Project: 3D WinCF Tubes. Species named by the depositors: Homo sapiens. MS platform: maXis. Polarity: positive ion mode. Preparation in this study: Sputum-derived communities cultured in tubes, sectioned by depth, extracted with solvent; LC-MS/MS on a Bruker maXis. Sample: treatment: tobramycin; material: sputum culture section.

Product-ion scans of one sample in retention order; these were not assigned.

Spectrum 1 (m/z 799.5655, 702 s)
mass | intensity
---: | ---:
799.5674 | 100
184.0721 | 24
467.3662 | 18
425.3619 | 17
613.4653 | 17
683.5016 | 15
298.0113 | 14
242.0992 | 13
783.5650 | 13
222.1604 | 13
305.9735 | 13
633.5957 | 13
354.2658 | 12
183.1405 | 12
96.1267 | 12
414.0652 | 11
646.5505 | 11
168.1200 | 11
677.6728 | 11
421.2190 | 10
634.5718 | 10
358.9769 | 10
469.4766 | 10
592.6690 | 10
631.4881 | 10
261.2214 | 10
334.1973 | 10
209.1338 | 10

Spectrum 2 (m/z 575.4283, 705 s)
mass | intensity
---: | ---:
575.4323 | 100
463.2975 | 28
573.4519 | 17
464.3076 | 16
573.4043 | 15
172.0087 | 14
351.1745 | 13
102.0769 | 13
97.0980 | 12
528.5045 | 12
336.3527 | 11
414.8835 | 11
459.0866 | 11
319.0031 | 11
86.0931 | 10
275.1668 | 10
296.8976 | 10
333.1667 | 10
352.1823 | 10
289.7787 | 10
572.4146 | 10
176.0761 | 9
518.5756 | 9
383.1476 | 9
530.4301 | 9
404.1672 | 9
573.3710 | 9
141.0981 | 9

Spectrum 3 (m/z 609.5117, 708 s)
mass | intensity
---: | ---:
183.1416 | 100
591.4977 | 64
313.2751 | 58
109.1018 | 57
153.1274 | 56
87.0402 | 55
97.1043 | 53
550.3804 | 53
260.9050 | 52
206.8874 | 50
162.0492 | 49
433.3055 | 49
545.2950 | 49
561.4742 | 47
353.2771 | 47
383.3360 | 46
477.2077 | 46
527.1777 | 45
233.0289 | 44
607.6566 | 44
216.9190 | 43
264.2708 | 42
284.2957 | 41
606.6525 | 41
135.0793 | 40
136.1163 | 40
315.1180 | 40
161.1253 | 39

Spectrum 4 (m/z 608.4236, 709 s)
mass | intensity
---: | ---:
608.4212 | 100
284.2915 | 13
163.0995 | 13
606.5106 | 12
591.5050 | 11
176.0637 | 10
153.1250 | 10
297.2380 | 10
147.0154 | 10
135.1024 | 10
200.9463 | 9
268.9971 | 9
314.2717 | 9
296.1902 | 9
166.1038 | 8
592.4887 | 8
183.1363 | 8
284.2559 | 8
590.6224 | 8
124.0798 | 8
95.0835 | 8
132.9896 | 8
303.1688 | 8
236.9813 | 8
279.2357 | 8
334.0140 | 8
260.0035 | 7
288.1580 | 7

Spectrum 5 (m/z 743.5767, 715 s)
mass | intensity
---: | ---:
743.5765 | 100
155.1061 | 37
195.0012 | 32
601.5284 | 32
549.4698 | 26
576.4994 | 22
282.2755 | 20
292.1934 | 20
487.3734 | 20
195.1023 | 19
425.3467 | 19
233.0301 | 18
231.2141 | 18
252.2754 | 18
264.2664 | 18
319.2733 | 18
245.2215 | 18
333.2941 | 18
615.5005 | 18
683.4980 | 18
317.2484 | 17
466.3606 | 17
467.3613 | 17
605.5537 | 17
741.4753 | 17
261.2182 | 17
602.5242 | 17
89.0565 | 17

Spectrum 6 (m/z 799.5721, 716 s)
mass | intensity
---: | ---:
799.5692 | 100
184.0737 | 60
505.3568 | 17
517.3362 | 16
627.4480 | 16
518.3495 | 14
465.0775 | 14
120.9899 | 14
399.2550 | 14
190.0239 | 14
657.4818 | 14
796.5311 | 13
164.9931 | 13
185.1749 | 12
503.2546 | 12
522.4216 | 12
613.4625 | 12
335.2491 | 11
715.2635 | 11
797.4832 | 11
797.5356 | 11
153.0899 | 11
195.0966 | 11
206.0497 | 11
301.2463 | 11
467.3789 | 11
795.5145 | 11
325.2322 | 10

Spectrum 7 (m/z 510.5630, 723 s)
mass | intensity
---: | ---:
510.5641 | 100
508.5820 | 71
282.3113 | 54
286.3122 | 35
254.2864 | 27
492.5486 | 22
469.3790 | 21
269.2996 | 19
184.9829 | 18
135.0026 | 16
231.1325 | 15
241.2316 | 15
508.4591 | 15
164.0244 | 14
256.2709 | 14
270.3249 | 14
422.4287 | 14
162.0497 | 14
161.0214 | 14
153.0482 | 13
260.7854 | 13
266.2225 | 13
418.2514 | 13
104.0081 | 13
283.1745 | 13
378.6711 | 13
399.1838 | 13
72.9424 | 13

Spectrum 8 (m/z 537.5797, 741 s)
mass | intensity
---: | ---:
537.5793 | 100
282.2767 | 62
281.2912 | 61
283.2790 | 43
299.3007 | 43
254.2855 | 41
176.0652 | 39
190.0245 | 33
156.9829 | 31
197.1338 | 30
212.0039 | 30
265.2730 | 29
189.1558 | 29
158.9566 | 28
255.2937 | 27
279.2271 | 27
312.8652 | 27
519.5211 | 27
492.5415 | 26
214.0958 | 25
269.9679 | 25
284.9829 | 25
93.0662 | 25
239.9820 | 25
301.0041 | 25
324.2929 | 25
413.1879 | 25
220.9797 | 24

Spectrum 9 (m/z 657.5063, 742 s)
mass | intensity
---: | ---:
657.5081 | 100
216.9172 | 27
591.4364 | 20
87.9754 | 18
321.2436 | 18
303.0255 | 16
226.9624 | 15
448.6728 | 14
224.0282 | 14
318.2400 | 13
587.4500 | 13
177.1115 | 13
378.8135 | 13
157.0205 | 13
176.0576 | 13
319.2202 | 13
82.0704 | 12
527.4857 | 12
248.8703 | 12
287.9926 | 12
158.9644 | 12
270.9326 | 12
230.9810 | 12
488.4307 | 12
654.6816 | 11
339.2827 | 11
655.6912 | 11
492.3749 | 11

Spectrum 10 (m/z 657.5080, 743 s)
mass | intensity
---: | ---:
657.5063 | 100
655.6230 | 18
318.2334 | 17
654.6526 | 16
195.9723 | 15
158.9596 | 15
160.0341 | 14
162.0522 | 14
317.2083 | 14
323.9396 | 14
147.0113 | 14
226.8939 | 13
339.2869 | 13
596.5966 | 13
402.2557 | 12
280.3085 | 12
102.0487 | 12
234.0215 | 12
265.2795 | 12
319.2237 | 12
472.0312 | 12
107.0857 | 11
162.1028 | 11
346.2387 | 11
171.1237 | 11
273.9911 | 11
290.2835 | 11
418.9915 | 11

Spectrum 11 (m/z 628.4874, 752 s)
mass | intensity
---: | ---:
560.5002 | 100
561.5094 | 30
177.1142 | 11
510.2213 | 9
158.9619 | 9
411.2110 | 9
261.2282 | 8
376.0986 | 8
181.1207 | 8
186.9019 | 8
147.0099 | 8
561.4512 | 7
311.2539 | 7
268.2954 | 7
422.9307 | 7
290.9472 | 7
560.5770 | 7
151.0063 | 7
233.2251 | 7
625.6398 | 7
105.0057 | 7
626.7203 | 7
176.0813 | 6
243.1182 | 6
475.2838 | 6
521.5881 | 6
562.5024 | 6
625.4868 | 6

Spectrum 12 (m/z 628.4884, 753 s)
mass | intensity
---: | ---:
560.5007 | 100
561.5029 | 26
562.5029 | 11
524.6039 | 6
271.1092 | 5
625.4093 | 5
557.4841 | 4
218.9160 | 4
298.0458 | 4
313.2700 | 4
575.3235 | 4
165.1180 | 4
593.5117 | 4
226.9533 | 4
337.2789 | 4
406.9169 | 4
521.5670 | 4
497.0878 | 4
539.1637 | 4
369.0958 | 3
561.7020 | 3
158.9631 | 3
274.9621 | 3
376.0482 | 3
561.4448 | 3
333.2098 | 3
341.3103 | 3
357.2054 | 3
